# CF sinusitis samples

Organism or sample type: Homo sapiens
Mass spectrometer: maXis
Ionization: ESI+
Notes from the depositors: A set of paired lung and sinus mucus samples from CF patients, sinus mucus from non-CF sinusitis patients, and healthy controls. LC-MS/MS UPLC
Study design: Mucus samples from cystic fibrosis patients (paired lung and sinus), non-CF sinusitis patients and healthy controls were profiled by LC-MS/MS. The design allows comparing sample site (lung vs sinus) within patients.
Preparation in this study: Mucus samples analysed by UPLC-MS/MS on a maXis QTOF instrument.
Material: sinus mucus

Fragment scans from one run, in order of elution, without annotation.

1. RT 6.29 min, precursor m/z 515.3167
# m/e | relative abundance
104.1078 | 802
146.9836 | 70
165.0993 | 80
169.0816 | 83
235.0355 | 73
313.2756 | 117
406.8614 | 70
410.8896 | 67
424.8270 | 75
428.8606 | 66
459.2500 | 999
460.2529 | 433
460.9480 | 82
464.3383 | 67
480.3677 | 70
485.7794 | 100
513.2766 | 75
515.3165 | 189

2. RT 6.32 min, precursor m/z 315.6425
# m/e | relative abundance
104.1059 | 555
162.9418 | 999
181.0480 | 565
187.1098 | 605
224.0963 | 626
228.9758 | 979
230.9254 | 656
232.9288 | 646
250.8759 | 555
251.9140 | 596
252.9353 | 666
254.9016 | 666
257.1626 | 565
269.9171 | 656
275.1640 | 818
277.1550 | 646
289.9053 | 555
308.9332 | 666

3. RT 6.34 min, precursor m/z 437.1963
# m/e | relative abundance
154.9372 | 208
155.0117 | 212
240.1091 | 230
243.1626 | 234
259.1003 | 212
266.2870 | 999
267.2871 | 564
284.2870 | 392
305.1286 | 190
335.1905 | 216
352.2087 | 230
353.2104 | 219
364.2706 | 201
364.8740 | 208
367.3721 | 230
369.8558 | 248
396.9904 | 212
437.1957 | 392

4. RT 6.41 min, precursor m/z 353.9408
# m/e | relative abundance
109.0988 | 420
123.1197 | 479
147.0823 | 437
158.9261 | 999
184.0705 | 714
240.9240 | 411
262.0462 | 638
272.8908 | 613
282.9066 | 495
284.1062 | 470
294.8995 | 537
311.2533 | 428
311.9207 | 504
312.8177 | 546
313.2085 | 495
314.2061 | 529
331.8868 | 554
348.9184 | 470

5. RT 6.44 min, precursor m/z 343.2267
# m/e | relative abundance
134.0952 | 921
147.1161 | 843
158.9261 | 921
172.1125 | 827
183.0082 | 812
187.1452 | 859
204.9071 | 952
214.9148 | 905
230.9405 | 812
231.9397 | 937
258.9177 | 812
263.8858 | 812
264.8922 | 921
269.9203 | 890
290.8957 | 827
291.8945 | 812
294.0371 | 827
300.9219 | 999

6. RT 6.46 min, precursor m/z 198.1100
# m/e | relative abundance
97.9691 | 182
104.9992 | 150
106.9888 | 200
120.9498 | 157
122.9485 | 473
127.9381 | 169
134.9418 | 153
138.9522 | 745
139.9540 | 329
140.9587 | 942
156.9633 | 999
157.9634 | 172
158.9721 | 990
168.9636 | 166
174.9731 | 949
175.9687 | 204
176.9789 | 686
193.9831 | 163

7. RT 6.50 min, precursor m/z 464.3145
# m/e | relative abundance
127.0438 | 329
128.9531 | 352
149.0974 | 335
257.0349 | 335
288.8829 | 358
292.3021 | 999
293.3040 | 525
310.3133 | 347
359.1939 | 358
365.1478 | 519
375.8469 | 387
383.1564 | 878
385.3905 | 399
390.3565 | 341
404.9007 | 375
419.1805 | 578
419.2502 | 329
427.8391 | 364

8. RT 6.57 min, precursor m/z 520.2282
# m/e | relative abundance
184.0726 | 999
188.1020 | 358
192.9471 | 504
203.7776 | 335
223.1082 | 344
236.9390 | 744
239.1015 | 594
254.9466 | 452
257.1155 | 594
275.1191 | 961
276.1253 | 344
286.1057 | 335
293.1272 | 410
303.1147 | 481
305.0717 | 655
323.0853 | 368
367.0725 | 523
385.0843 | 565

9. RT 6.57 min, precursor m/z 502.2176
# m/e | relative abundance
144.9803 | 288
174.9400 | 303
192.9500 | 264
236.9287 | 242
239.0995 | 306
240.1184 | 242
254.9512 | 328
257.1066 | 760
275.1172 | 999
285.1054 | 346
293.1318 | 334
305.0748 | 405
320.2035 | 224
323.0840 | 288
341.1075 | 319
351.8577 | 227
353.7567 | 239
497.2127 | 270

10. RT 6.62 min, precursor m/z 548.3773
# m/e | relative abundance
104.1101 | 229
105.1155 | 292
124.0800 | 237
162.9912 | 278
177.1157 | 192
180.9945 | 196
184.0736 | 999
184.0954 | 333
185.0846 | 189
207.9988 | 422
275.1145 | 229
329.1938 | 215
342.3105 | 222
369.0601 | 229
425.0773 | 215
467.8056 | 281
501.8318 | 189
546.7862 | 189

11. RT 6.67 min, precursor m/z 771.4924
# m/e | relative abundance
143.0410 | 409
175.0993 | 348
184.0747 | 484
221.0855 | 379
251.1250 | 447
267.1645 | 545
329.1758 | 401
337.6574 | 439
537.4584 | 371
556.6074 | 416
652.2216 | 416
654.6534 | 424
655.1576 | 628
695.2419 | 356
699.3990 | 394
702.7083 | 500
768.5953 | 363
771.4897 | 999

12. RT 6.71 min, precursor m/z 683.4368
# m/e | relative abundance
101.0642 | 118
265.1093 | 85
336.6927 | 99
401.2487 | 78
461.2728 | 95
486.3094 | 105
501.4128 | 70
503.7999 | 89
504.7563 | 163
519.1613 | 97
536.7757 | 74
541.7995 | 111
553.7563 | 78
587.7819 | 101
620.1031 | 97
637.1431 | 64
641.3195 | 72
683.4397 | 999

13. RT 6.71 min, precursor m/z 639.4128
# m/e | relative abundance
103.0748 | 96
131.0703 | 131
180.1120 | 131
254.8730 | 102
307.1692 | 108
351.1712 | 102
386.2348 | 144
390.8718 | 102
445.2739 | 117
448.3070 | 135
483.2509 | 83
523.8015 | 81
528.7369 | 108
548.7705 | 94
564.7742 | 96
572.6956 | 86
596.8005 | 90
639.4083 | 999

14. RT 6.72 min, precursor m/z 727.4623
# m/e | relative abundance
103.0708 | 192
238.1364 | 242
270.1787 | 227
304.1942 | 300
357.1938 | 196
391.2536 | 227
429.8215 | 211
525.0229 | 227
542.3231 | 192
542.4946 | 169
544.5129 | 165
562.3929 | 234
587.8350 | 169
614.7130 | 238
624.7953 | 192
642.7567 | 181
644.7563 | 181
727.4623 | 999

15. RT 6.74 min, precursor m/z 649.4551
# m/e | relative abundance
188.1020 | 70
208.1447 | 102
407.2187 | 57
419.8617 | 63
430.3002 | 81
444.8457 | 67
448.7875 | 60
482.1883 | 60
495.2507 | 62
500.7357 | 81
517.7746 | 82
527.7260 | 61
529.1672 | 70
549.8107 | 63
562.2136 | 60
587.3622 | 76
597.8706 | 66
649.4514 | 999

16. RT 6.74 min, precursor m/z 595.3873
# m/e | relative abundance
137.0567 | 67
156.0962 | 54
166.0930 | 57
180.1066 | 78
184.0786 | 89
346.1655 | 54
397.2363 | 66
435.8168 | 54
457.3317 | 56
472.2195 | 65
472.8252 | 75
479.2822 | 57
492.7780 | 54
500.7802 | 58
526.2902 | 105
553.0494 | 61
566.1182 | 58
595.3865 | 999

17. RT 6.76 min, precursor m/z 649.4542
# m/e | relative abundance
191.1330 | 152
207.1209 | 128
231.1129 | 131
233.0898 | 131
252.1415 | 126
308.3283 | 143
382.8356 | 114
404.2002 | 119
407.3432 | 162
447.2710 | 131
482.8003 | 128
510.8376 | 119
517.8063 | 119
532.2160 | 119
541.1790 | 128
564.7505 | 148
592.1470 | 133
649.4493 | 999

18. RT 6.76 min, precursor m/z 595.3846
# m/e | relative abundance
104.1039 | 132
143.0648 | 130
181.0132 | 88
188.1020 | 124
219.0071 | 106
265.1093 | 101
324.9395 | 93
358.1800 | 148
380.3591 | 117
392.8896 | 115
441.1386 | 90
465.2393 | 93
484.9236 | 101
493.0741 | 95
508.0211 | 95
526.3057 | 190
527.2769 | 121
595.3860 | 999

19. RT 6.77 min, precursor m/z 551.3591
# m/e | relative abundance
133.0854 | 86
139.0256 | 77
220.9316 | 101
235.0965 | 83
298.1466 | 97
332.8982 | 97
343.3072 | 88
386.1840 | 86
395.4810 | 89
408.2354 | 97
461.2764 | 78
462.2607 | 83
462.2949 | 81
476.7888 | 128
485.7961 | 91
489.3513 | 107
548.3650 | 94
551.3592 | 999

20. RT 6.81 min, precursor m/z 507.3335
# m/e | relative abundance
111.0386 | 202
121.0987 | 206
135.0025 | 151
216.1478 | 196
238.8864 | 241
302.8974 | 196
308.3353 | 157
352.9038 | 190
370.8888 | 263
374.8480 | 157
379.0561 | 170
388.8912 | 235
415.9316 | 167
417.8374 | 190
418.3380 | 193
424.3431 | 215
432.8719 | 183
507.3331 | 999

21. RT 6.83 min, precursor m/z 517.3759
# m/e | relative abundance
153.0946 | 49
297.9095 | 75
323.2985 | 50
344.3461 | 74
382.8434 | 51
394.8204 | 53
396.3404 | 67
398.9915 | 57
407.8012 | 70
414.7878 | 50
420.3635 | 51
424.4866 | 53
428.8400 | 61
438.6883 | 67
450.8262 | 51
474.2110 | 56
476.8062 | 54
517.3736 | 999

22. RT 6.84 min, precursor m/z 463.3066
# m/e | relative abundance
135.0048 | 245
151.0747 | 249
156.0738 | 179
189.0531 | 256
225.0566 | 230
249.1514 | 165
265.2065 | 179
274.9132 | 220
283.8815 | 165
291.8503 | 227
292.8882 | 190
332.8920 | 205
370.1506 | 183
409.8575 | 209
414.8851 | 190
415.1689 | 179
452.2175 | 238
463.3073 | 999

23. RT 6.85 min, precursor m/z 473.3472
# m/e | relative abundance
172.9569 | 78
200.0616 | 75
235.1239 | 88
240.0259 | 77
256.8850 | 80
263.9893 | 94
274.8901 | 75
300.8883 | 75
334.9094 | 83
366.8688 | 82
376.8777 | 82
396.3919 | 83
408.9273 | 101
412.4968 | 115
414.8527 | 99
431.2213 | 75
447.2036 | 80
473.3476 | 999

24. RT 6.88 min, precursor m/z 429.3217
# m/e | relative abundance
119.0878 | 134
138.9669 | 131
157.1423 | 131
180.9570 | 147
185.0222 | 180
276.8918 | 238
286.8872 | 147
312.9117 | 144
322.2223 | 162
348.8775 | 139
355.9049 | 182
358.8998 | 144
364.8713 | 159
391.1473 | 152
397.1609 | 144
398.8325 | 139
403.2964 | 134
429.3218 | 999

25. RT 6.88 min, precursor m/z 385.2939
# m/e | relative abundance
199.0327 | 117
263.8890 | 150
268.2944 | 131
274.9221 | 162
276.1388 | 122
279.8919 | 126
299.0407 | 119
299.8949 | 119
300.0534 | 126
314.2086 | 117
315.2088 | 122
316.9815 | 117
318.8587 | 162
319.8652 | 143
330.9149 | 129
341.3832 | 129
358.3683 | 141
385.2963 | 999

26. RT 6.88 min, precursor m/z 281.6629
# m/e | relative abundance
101.9565 | 279
104.1065 | 629
110.1052 | 283
112.9901 | 787
137.0031 | 300
149.0196 | 337
158.0404 | 266
162.9468 | 333
180.9591 | 637
184.0758 | 999
191.9428 | 287
212.9180 | 262
218.0891 | 275
223.8878 | 283
240.8962 | 258
260.9212 | 346
270.9283 | 325
279.1499 | 275

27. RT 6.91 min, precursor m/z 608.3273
# m/e | relative abundance
104.1091 | 616
109.0988 | 326
117.0895 | 305
263.9828 | 331
314.0685 | 300
427.8185 | 290
440.6956 | 336
447.2289 | 280
454.8071 | 336
475.3255 | 295
498.7692 | 305
508.2768 | 342
524.2935 | 543
530.9221 | 305
562.3242 | 999
605.3392 | 310
605.4287 | 606
606.4490 | 564

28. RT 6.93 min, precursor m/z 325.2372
# m/e | relative abundance
124.9950 | 306
160.9220 | 290
186.2168 | 333
216.9327 | 285
221.9415 | 333
226.9116 | 999
230.9284 | 365
232.9319 | 301
234.9317 | 269
244.9192 | 269
258.9017 | 285
260.9070 | 354
266.8978 | 279
270.9087 | 269
271.9317 | 290
273.1407 | 301
273.9077 | 279
280.9350 | 398

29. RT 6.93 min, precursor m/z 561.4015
# m/e | relative abundance
120.0780 | 210
169.0842 | 237
288.9302 | 310
325.2374 | 269
335.2116 | 301
361.2979 | 319
368.8575 | 242
370.8852 | 269
402.2619 | 219
410.2767 | 310
443.2227 | 228
449.0700 | 219
451.1263 | 233
451.2277 | 219
465.0333 | 214
474.8570 | 228
518.2593 | 237
561.3981 | 999

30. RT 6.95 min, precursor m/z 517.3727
# m/e | relative abundance
126.0587 | 217
144.0760 | 257
177.1118 | 197
267.0669 | 249
273.0914 | 233
287.1198 | 292
334.8510 | 182
365.9278 | 221
368.1469 | 237
380.3863 | 265
385.1930 | 182
395.8769 | 249
418.8469 | 194
431.2957 | 182
434.8700 | 241
471.0698 | 257
515.3095 | 209
517.3754 | 999

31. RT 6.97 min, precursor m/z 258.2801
# m/e | relative abundance
101.9525 | 390
118.9206 | 390
119.9625 | 352
134.1021 | 327
159.9288 | 314
173.9319 | 496
194.9100 | 452
198.9181 | 320
199.9237 | 358
201.9606 | 408
212.9209 | 333
213.9356 | 327
218.9384 | 628
219.9299 | 408
234.9372 | 358
236.9472 | 609
252.9512 | 999
254.9580 | 961

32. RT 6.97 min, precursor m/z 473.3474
# m/e | relative abundance
136.0660 | 125
240.0351 | 86
241.9197 | 79
271.8628 | 103
310.2604 | 82
316.8859 | 68
334.8692 | 86
391.1709 | 92
402.0623 | 87
405.4295 | 79
411.2124 | 115
414.8365 | 87
420.1635 | 84
421.1881 | 82
426.8229 | 90
435.3806 | 95
451.8494 | 75
473.3474 | 999

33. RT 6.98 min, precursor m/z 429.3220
# m/e | relative abundance
124.1310 | 81
223.0755 | 81
226.9535 | 78
247.0167 | 86
276.8954 | 99
295.1712 | 75
310.8812 | 114
311.2981 | 86
312.9114 | 145
316.9957 | 112
330.8678 | 80
367.8758 | 111
368.2042 | 78
370.8363 | 73
370.8823 | 102
393.8245 | 94
419.8617 | 91
429.3210 | 999

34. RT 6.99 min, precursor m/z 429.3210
# m/e | relative abundance
123.0491 | 236
133.0739 | 224
155.1379 | 154
162.9455 | 157
164.9510 | 152
215.0461 | 144
265.0380 | 214
275.0254 | 152
276.9232 | 147
300.6881 | 134
311.2987 | 350
312.9044 | 134
321.8795 | 147
330.3757 | 147
331.2299 | 157
378.8430 | 154
388.8481 | 139
429.3240 | 999

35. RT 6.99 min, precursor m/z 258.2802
# m/e | relative abundance
116.9301 | 180
119.0878 | 245
136.9333 | 249
158.9061 | 231
175.0545 | 242
198.9174 | 544
200.9218 | 202
200.9477 | 191
201.9267 | 191
202.9290 | 209
216.9305 | 198
218.9446 | 184
230.9356 | 195
232.9410 | 216
235.9395 | 180
236.9486 | 999
237.9492 | 188
252.9516 | 216

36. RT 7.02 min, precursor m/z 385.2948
# m/e | relative abundance
188.9136 | 331
194.9739 | 843
222.0482 | 396
245.9200 | 389
290.9025 | 344
300.9177 | 726
302.8697 | 448
303.1919 | 428
310.8812 | 402
320.0147 | 467
320.9339 | 357
324.3300 | 337
325.3235 | 311
338.8580 | 318
350.9176 | 337
355.2369 | 363
358.8583 | 402
385.2924 | 999

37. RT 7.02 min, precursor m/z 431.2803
# m/e | relative abundance
157.0999 | 196
226.9655 | 261
270.8727 | 203
311.2953 | 476
341.0266 | 265
352.8402 | 261
354.4121 | 196
355.2106 | 200
362.1458 | 207
370.8867 | 207
384.8905 | 200
385.7969 | 258
385.8413 | 236
388.1851 | 211
389.8456 | 203
403.8081 | 247
429.3241 | 414
431.2865 | 999

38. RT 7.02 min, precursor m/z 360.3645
# m/e | relative abundance
91.0571 | 891
114.9181 | 938
136.1147 | 876
173.0433 | 799
184.0759 | 922
206.9290 | 938
230.0612 | 907
240.0505 | 815
243.8676 | 891
254.2823 | 922
262.8822 | 938
270.3259 | 953
272.8875 | 860
286.8940 | 938
296.9313 | 845
298.9444 | 845
311.8821 | 938
314.9438 | 999

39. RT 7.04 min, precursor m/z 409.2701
# m/e | relative abundance
194.1883 | 367
210.1104 | 442
234.9043 | 408
264.2577 | 353
292.9291 | 496
297.2469 | 394
302.8800 | 353
312.9163 | 510
323.2341 | 367
331.9330 | 476
337.3028 | 360
346.1173 | 469
352.8708 | 836
354.8787 | 455
368.8802 | 394
370.8859 | 999
388.8870 | 428
393.9074 | 367

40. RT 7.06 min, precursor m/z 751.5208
# m/e | relative abundance
115.0717 | 193
129.0511 | 224
223.8014 | 193
246.1541 | 156
293.1744 | 215
488.5284 | 168
496.8509 | 140
497.3390 | 218
526.2823 | 156
561.8079 | 165
608.7225 | 168
662.7441 | 165
674.7305 | 156
676.6342 | 140
676.7481 | 196
699.0885 | 146
727.1162 | 143
751.5270 | 999

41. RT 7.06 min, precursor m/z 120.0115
# m/e | relative abundance
106.0644 | 463
106.9003 | 154
107.0739 | 999

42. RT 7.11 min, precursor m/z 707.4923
# m/e | relative abundance
103.0789 | 341
104.1018 | 317
156.1410 | 360
169.1075 | 378
171.1166 | 366
173.1009 | 414
184.0737 | 828
203.1049 | 384
288.1628 | 475
293.1198 | 305
400.7187 | 299
437.1765 | 305
471.2858 | 347
548.7659 | 408
555.2419 | 432
575.7764 | 305
618.1867 | 329
707.4890 | 999

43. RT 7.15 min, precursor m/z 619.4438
# m/e | relative abundance
111.0742 | 210
129.0888 | 184
165.0609 | 187
179.0905 | 220
288.9133 | 167
398.7967 | 164
423.8718 | 167
429.2811 | 247
433.2944 | 184
435.8667 | 210
504.8368 | 210
525.7939 | 277
530.8349 | 197
557.8430 | 167
558.1862 | 194
592.2632 | 197
613.5342 | 164
619.4388 | 999

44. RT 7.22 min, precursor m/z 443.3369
# m/e | relative abundance
116.0559 | 21
123.0800 | 22
172.1099 | 27
228.9788 | 23
258.7416 | 25
262.8806 | 20
302.9077 | 20
310.8672 | 19
317.7296 | 24
337.2078 | 23
355.8485 | 20
356.8742 | 21
369.2131 | 24
371.7912 | 29
377.8327 | 23
388.8245 | 27
441.4563 | 22
443.3366 | 999

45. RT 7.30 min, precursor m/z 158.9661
# m/e | relative abundance
106.9435 | 255
110.9694 | 441
119.9668 | 220
124.9706 | 131
128.9373 | 131
132.0085 | 379
132.0405 | 103
133.9754 | 413
145.0906 | 276
146.0855 | 999

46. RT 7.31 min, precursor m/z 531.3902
# m/e | relative abundance
123.0424 | 101
137.0637 | 135
140.1495 | 133
156.1410 | 91
174.1472 | 214
179.0745 | 93
286.1562 | 103
316.8859 | 107
390.8482 | 99
390.8954 | 107
396.8279 | 135
404.8526 | 127
405.1771 | 111
407.2307 | 97
422.8644 | 99
431.1635 | 105
452.8780 | 119
531.3902 | 999

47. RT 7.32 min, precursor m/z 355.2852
# m/e | relative abundance
111.1141 | 469
113.0567 | 521
131.0088 | 451
173.9319 | 477
218.9187 | 416
222.9077 | 999
230.9331 | 637
272.9040 | 486
276.8915 | 451
285.1807 | 416
288.8863 | 451
296.8730 | 442
296.9073 | 504
298.8446 | 495
314.9120 | 416
319.3813 | 557
332.8764 | 601
355.2878 | 451

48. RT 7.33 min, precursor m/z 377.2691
# m/e | relative abundance
135.0580 | 444
179.9838 | 407
186.9166 | 459
220.9435 | 525
236.9003 | 392
237.0811 | 407
260.8877 | 414
276.8976 | 999
292.8984 | 400
294.9024 | 503
296.9028 | 444
310.9206 | 637
312.9141 | 866
314.9191 | 370
321.8580 | 503
330.9330 | 511
334.8983 | 370
356.8968 | 400

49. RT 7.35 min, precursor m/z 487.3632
# m/e | relative abundance
133.1012 | 120
171.1062 | 98
276.9198 | 122
282.9066 | 103
283.1242 | 100
293.8972 | 101
294.9075 | 96
312.9135 | 107
321.1122 | 92
358.8394 | 137
359.8505 | 107
371.8910 | 109
373.8856 | 100
396.8754 | 126
398.8325 | 109
430.8784 | 103
485.3005 | 94
487.3658 | 999

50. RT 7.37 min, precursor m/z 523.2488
# m/e | relative abundance
95.0113 | 953
135.0025 | 768
153.0528 | 922
184.0757 | 784
205.1493 | 676
247.0886 | 707
258.1753 | 845
266.8783 | 676
283.2012 | 692
296.8833 | 768
324.8929 | 845
336.8826 | 876
343.0510 | 692
353.8953 | 707
392.9482 | 845
399.1306 | 692
426.8558 | 999
432.8305 | 799

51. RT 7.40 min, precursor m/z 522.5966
# m/e | relative abundance
129.9880 | 348
184.0732 | 515
207.1066 | 262
244.1536 | 303
252.1763 | 288
263.1201 | 257
324.8642 | 262
336.8899 | 252
387.8205 | 257
388.8441 | 358
395.2436 | 328
399.9939 | 247
411.7938 | 247
430.9321 | 257
446.8417 | 262
458.7927 | 328
473.1801 | 358
522.5969 | 999

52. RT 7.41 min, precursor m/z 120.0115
# m/e | relative abundance
106.0650 | 999
107.0757 | 513
116.9280 | 321

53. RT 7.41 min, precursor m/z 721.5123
# m/e | relative abundance
173.0983 | 129
181.1203 | 129
184.0764 | 147
207.7802 | 129
239.2526 | 169
373.2201 | 131
376.8893 | 131
389.2289 | 116
479.2734 | 142
497.3079 | 107
498.8181 | 127
499.8721 | 116
550.3568 | 125
559.7672 | 136
576.7989 | 120
585.7620 | 134
626.8865 | 134
721.5110 | 999

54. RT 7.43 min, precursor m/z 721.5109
# m/e | relative abundance
117.0572 | 199
145.0978 | 193
147.0027 | 176
177.1171 | 157
220.7896 | 271
309.1221 | 170
337.2809 | 170
422.8398 | 153
432.2717 | 153
560.2900 | 189
588.7667 | 163
607.2013 | 180
610.8407 | 180
620.2766 | 219
646.7388 | 163
646.7743 | 166
660.7475 | 160
721.5081 | 999

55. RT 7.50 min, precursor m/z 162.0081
# m/e | relative abundance
88.9500 | 388
97.9553 | 522
110.0927 | 276
118.9315 | 447
121.0899 | 447
121.9433 | 447
122.0994 | 395
122.9542 | 529
128.9667 | 313
133.9754 | 440
134.0961 | 365
135.1055 | 999
140.0058 | 418
145.0714 | 298
146.0829 | 686
146.1088 | 291
149.1192 | 328
160.0899 | 373

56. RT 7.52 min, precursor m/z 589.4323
# m/e | relative abundance
90.9792 | 53
180.1093 | 60
185.1142 | 54
246.1354 | 60
257.1590 | 48
261.1482 | 48
293.1710 | 45
361.2223 | 44
390.8653 | 46
392.8574 | 47
406.8413 | 54
411.7453 | 62
421.3188 | 49
456.8381 | 46
458.8353 | 49
500.1791 | 52
567.3121 | 52
589.4327 | 999

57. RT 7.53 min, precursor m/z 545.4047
# m/e | relative abundance
200.1264 | 54
213.1010 | 50
244.2655 | 55
267.1254 | 52
291.2454 | 53
301.8834 | 53
305.2364 | 57
311.2568 | 59
316.8221 | 61
360.8744 | 101
371.1583 | 67
425.8244 | 54
426.8435 | 57
450.8515 | 58
452.8314 | 56
474.8396 | 65
499.1871 | 57
545.4061 | 999

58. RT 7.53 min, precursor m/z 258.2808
# m/e | relative abundance
140.9139 | 139
155.9247 | 235
158.9287 | 199
163.0294 | 260
165.9263 | 206
191.9483 | 270
198.9162 | 181
200.9302 | 473
216.9385 | 188
218.9390 | 558
225.0835 | 171
230.9315 | 164
234.9404 | 139
236.9516 | 999
245.0843 | 132
252.9575 | 203
254.9632 | 242
255.9512 | 188

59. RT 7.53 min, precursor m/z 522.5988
# m/e | relative abundance
104.1059 | 274
107.9688 | 202
144.0473 | 206
191.0684 | 246
192.0752 | 202
314.8909 | 210
339.0339 | 262
350.8542 | 222
362.8506 | 281
369.3661 | 301
393.2165 | 194
399.1425 | 262
410.8453 | 210
412.8364 | 210
420.8410 | 198
454.8326 | 274
509.9069 | 210
522.6008 | 999

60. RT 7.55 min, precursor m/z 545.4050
# m/e | relative abundance
214.0842 | 36
231.1523 | 44
240.8900 | 34
292.9086 | 33
301.1542 | 50
322.1973 | 47
341.3023 | 38
352.8776 | 32
380.8755 | 33
386.0432 | 36
406.2193 | 51
412.3109 | 40
420.8083 | 33
441.3309 | 48
443.1615 | 40
470.8711 | 34
542.8516 | 33
545.4057 | 999

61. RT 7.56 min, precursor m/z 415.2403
# m/e | relative abundance
123.0447 | 143
155.0239 | 141
176.9158 | 124
245.1497 | 130
250.9326 | 121
295.2011 | 505
296.2022 | 180
300.8745 | 132
305.2016 | 160
306.8031 | 128
313.2065 | 854
314.2108 | 156
326.0922 | 141
331.2184 | 999
332.2229 | 128
335.8642 | 130
336.8570 | 167
367.2577 | 134

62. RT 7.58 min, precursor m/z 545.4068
# m/e | relative abundance
104.1099 | 139
131.0043 | 101
211.0866 | 88
214.0855 | 101
219.9506 | 110
249.1200 | 88
250.9452 | 96
291.1945 | 94
295.2225 | 105
322.2116 | 103
366.8647 | 88
395.4850 | 101
477.2148 | 94
480.4898 | 99
488.2864 | 90
500.9584 | 94
509.4980 | 114
545.4061 | 999

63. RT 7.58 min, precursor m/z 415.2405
# m/e | relative abundance
123.0447 | 331
139.1194 | 303
162.9455 | 279
163.0116 | 298
180.9597 | 394
195.9812 | 341
210.9623 | 283
220.9642 | 336
255.1377 | 288
269.9212 | 346
294.8909 | 283
295.1970 | 999
296.2005 | 355
304.8228 | 283
313.2075 | 845
318.8836 | 298
331.2186 | 687
339.8772 | 307

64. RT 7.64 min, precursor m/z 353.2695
# m/e | relative abundance
112.0274 | 843
113.0334 | 481
131.0018 | 880
153.1242 | 474
195.0351 | 422
205.1949 | 422
223.0518 | 984
232.9227 | 459
248.9441 | 525
251.1250 | 437
290.9228 | 459
295.2014 | 429
296.2023 | 607
299.1961 | 437
313.2046 | 999
315.2053 | 740
317.2024 | 451
331.2137 | 718

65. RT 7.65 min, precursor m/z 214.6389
# m/e | relative abundance
100.9902 | 217
109.1009 | 259
112.9932 | 250
114.9842 | 180
116.9344 | 351
131.0027 | 999
134.9955 | 254
140.9257 | 227
149.0121 | 453
149.0488 | 264
152.9789 | 282
158.1518 | 227
158.9312 | 185
166.9842 | 162
167.0279 | 259
171.0957 | 268
174.0527 | 259
184.0921 | 171

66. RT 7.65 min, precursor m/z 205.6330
# m/e | relative abundance
95.0851 | 81
96.0871 | 80
98.9755 | 135
100.9913 | 91
112.9925 | 169
116.9883 | 117
131.0010 | 999
132.0085 | 80
133.0013 | 77
134.9969 | 102
138.9997 | 92
139.9658 | 80
149.0130 | 491
151.0184 | 81
160.1075 | 71
167.0229 | 140
173.0312 | 77
175.1414 | 73

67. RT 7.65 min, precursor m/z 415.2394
# m/e | relative abundance
107.0073 | 74
112.9942 | 61
131.0018 | 74
137.0220 | 125
155.0294 | 118
215.0997 | 46
243.1253 | 50
295.1976 | 722
296.1992 | 154
299.1958 | 53
313.2068 | 999
313.2755 | 46
314.2083 | 112
315.2117 | 73
331.2177 | 930
332.2229 | 213
349.2302 | 72
413.3263 | 629

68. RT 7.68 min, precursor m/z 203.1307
# m/e | relative abundance
98.9753 | 205
105.0768 | 285
112.9906 | 452
116.9344 | 281
117.0712 | 323
121.0680 | 309
124.0135 | 281
131.0010 | 999
137.9599 | 281
139.0115 | 257
143.9947 | 243
149.0136 | 480
155.8775 | 304
158.9688 | 257
162.1310 | 238
165.0635 | 257
175.0835 | 200
178.9893 | 262

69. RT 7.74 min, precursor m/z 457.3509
# m/e | relative abundance
161.1341 | 85
162.9499 | 99
163.1514 | 111
195.9729 | 90
223.9742 | 89
313.2033 | 85
314.2167 | 96
325.3092 | 97
330.3865 | 116
331.2155 | 92
337.1785 | 90
345.0222 | 101
363.2108 | 90
369.0334 | 89
398.8206 | 89
404.4803 | 116
416.2483 | 94
457.3534 | 999

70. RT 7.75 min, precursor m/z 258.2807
# m/e | relative abundance
112.9234 | 316
124.0157 | 348
144.9109 | 264
153.9503 | 393
174.1210 | 380
198.9278 | 264
199.9237 | 309
200.0025 | 348
200.9229 | 393
214.9177 | 316
216.9226 | 329
218.0598 | 297
219.9211 | 251
234.9439 | 999
234.9653 | 335
236.9455 | 277
237.9553 | 322
254.9556 | 284

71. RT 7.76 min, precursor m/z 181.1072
# m/e | relative abundance
94.0747 | 694
110.9735 | 657
114.0407 | 546
119.0878 | 601
122.0950 | 389
122.9497 | 870
131.0886 | 453
133.0969 | 509
152.9568 | 444
153.0238 | 759
160.9902 | 592
163.1488 | 490
169.0531 | 555
171.0359 | 999
173.0249 | 370
175.0492 | 546
176.9821 | 462
178.0028 | 481

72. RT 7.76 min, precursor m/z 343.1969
# m/e | relative abundance
107.0823 | 147
110.9762 | 152
112.9700 | 161
131.0066 | 290
153.0227 | 341
161.1353 | 175
165.0219 | 232
177.0959 | 150
183.0345 | 456
189.0449 | 161
193.0526 | 258
197.0861 | 166
201.0465 | 203
209.0472 | 205
219.0658 | 285
229.0765 | 147
341.2067 | 145
343.1964 | 999

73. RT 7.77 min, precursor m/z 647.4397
# m/e | relative abundance
135.0076 | 62
168.9884 | 75
191.1330 | 71
223.1409 | 72
228.1454 | 71
259.1707 | 64
327.2204 | 121
343.1976 | 999
343.8551 | 76
344.2000 | 254
350.1947 | 60
361.2091 | 390
362.2121 | 99
440.7583 | 96
501.1544 | 64
511.0445 | 67
512.8052 | 61
636.4200 | 67

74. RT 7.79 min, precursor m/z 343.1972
# m/e | relative abundance
104.9972 | 395
140.9092 | 349
166.0257 | 378
185.0465 | 325
193.0584 | 383
194.0136 | 389
194.0469 | 343
205.0570 | 360
211.0647 | 325
216.9209 | 320
237.0964 | 343
241.2361 | 337
242.1705 | 325
263.1105 | 337
265.1579 | 360
276.9596 | 366
330.8896 | 337
343.1921 | 999
